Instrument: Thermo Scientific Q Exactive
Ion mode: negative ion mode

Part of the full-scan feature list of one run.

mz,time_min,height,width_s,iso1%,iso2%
196.025,2.51,6.4e4,3,-,-
221.155,2.51,6.2e4,8,-,-
168.981,2.51,5.0e4,8,-,-
339.327,2.51,4.5e4,4,-,-
118.918,2.51,4.0e4,3,-,-
311.296,2.52,3.5e5,7,-,-
420.250,2.52,3.4e5,5,34,-
149.009,2.52,3.2e5,12,-,-
443.248,2.52,3.0e5,9,23,-
365.118,2.52,2.9e5,5,-,-
315.075,2.52,2.3e5,5,-,-
487.363,2.52,1.9e5,4,-,-
215.119,2.52,1.4e5,6,-,-
299.026,2.52,1.4e5,3,-,-
295.228,2.52,1.0e5,8,-,-
93.001,2.52,1.0e5,4,-,-
504.308,2.52,1.0e5,2,-,-
136.991,2.52,8.5e4,7,-,-
91.030,2.52,6.8e4,11,-,-
422.303,2.52,5.9e4,5,-,-
706.636,2.52,5.8e4,6,-,-
641.573,2.52,5.6e4,3,-,-
279.162,2.52,5.5e4,6,-,-
473.384,2.53,4.0e5,7,28,-
285.271,2.53,3.9e5,7,-,-
179.035,2.53,2.8e5,15,-,-
457.226,2.53,2.6e5,8,-,-
147.012,2.53,1.3e5,6,-,-
448.328,2.53,9.0e4,3,-,-
100.986,2.53,8.7e4,11,-,-
529.447,2.53,8.3e4,4,-,-
250.003,2.53,7.2e4,8,-,-
467.244,2.54,3.2e5,6,36,-
110.958,2.54,3.0e5,12,-,-
431.337,2.54,3.0e5,6,36,-
613.542,2.54,1.9e5,3,-,-
498.274,2.54,1.7e5,4,-,-
792.574,2.54,1.7e5,4,-,-
211.134,2.54,1.7e5,7,-,-
374.015,2.54,1.3e5,3,-,-
487.399,2.54,1.2e5,3,-,-
112.972,2.54,1.0e5,7,-,-
199.007,2.54,4.4e4,6,-,-
80.893,2.55,2.3e5,7,-,-
501.416,2.55,2.0e5,9,50,-
436.245,2.55,1.9e5,6,-,-
184.823,2.55,1.9e5,6,-,-
775.631,2.55,1.4e5,2,-,-
359.048,2.55,1.3e5,4,-,-
371.066,2.55,1.1e5,4,-,-
95.952,2.55,5.3e4,11,-,-
434.557,2.55,5.1e4,3,-,-
165.894,2.56,4.4e5,6,-,-
240.059,2.56,4.1e5,6,-,-
224.028,2.56,3.5e5,5,-,-
182.825,2.56,3.1e5,6,-,-
421.227,2.56,2.4e5,14,-,-
254.882,2.56,1.9e5,3,-,-
421.309,2.56,1.8e5,3,-,-
539.252,2.56,1.8e5,8,-,-
669.163,2.56,1.8e5,5,-,-
722.599,2.56,1.7e5,5,-,-
715.610,2.56,1.7e5,3,-,-
218.896,2.56,1.4e5,3,-,-
293.179,2.56,1.3e5,4,-,-
309.174,2.56,1.1e5,6,-,-
374.477,2.56,1.1e5,6,-,-
266.151,2.56,4.8e4,7,-,-
438.243,2.57,4.4e5,7,-,-
163.896,2.57,4.2e5,7,-,-
100.737,2.57,3.2e5,7,-,-
687.578,2.57,2.6e5,4,50,-
225.025,2.57,2.4e5,6,-,-
96.960,2.57,2.3e5,6,-,-
451.306,2.57,1.6e5,9,-,-
180.827,2.57,1.5e5,3,-,-
779.546,2.57,6.4e4,3,-,-
100.856,2.57,5.7e4,7,-,-
249.052,2.57,4.9e4,6,-,-
220.894,2.57,4.8e4,5,-,-
104.458,2.57,4.6e4,7,-,-
404.302,2.58,2.7e5,9,-,-
401.291,2.58,2.7e5,6,-,-
271.228,2.58,2.5e5,6,-,-
455.174,2.58,2.1e5,3,-,-
373.260,2.58,2.1e5,7,-,-
496.239,2.58,1.5e5,4,-,-
659.546,2.58,1.5e5,3,-,-
237.150,2.58,1.4e5,6,-,-
791.552,2.58,1.2e5,6,41,-
585.510,2.58,6.0e4,9,-,-
694.568,2.59,3.4e5,6,-,-
415.307,2.59,1.9e5,5,-,-
118.041,2.59,1.8e5,3,-,-
400.306,2.59,1.7e5,7,34,-
97.450,2.59,1.4e5,6,-,-
224.032,2.59,1.3e5,3,-,-
465.258,2.59,1.1e5,6,-,-
292.138,2.59,4.4e4,5,-,-
666.536,2.60,4.1e5,6,-,-
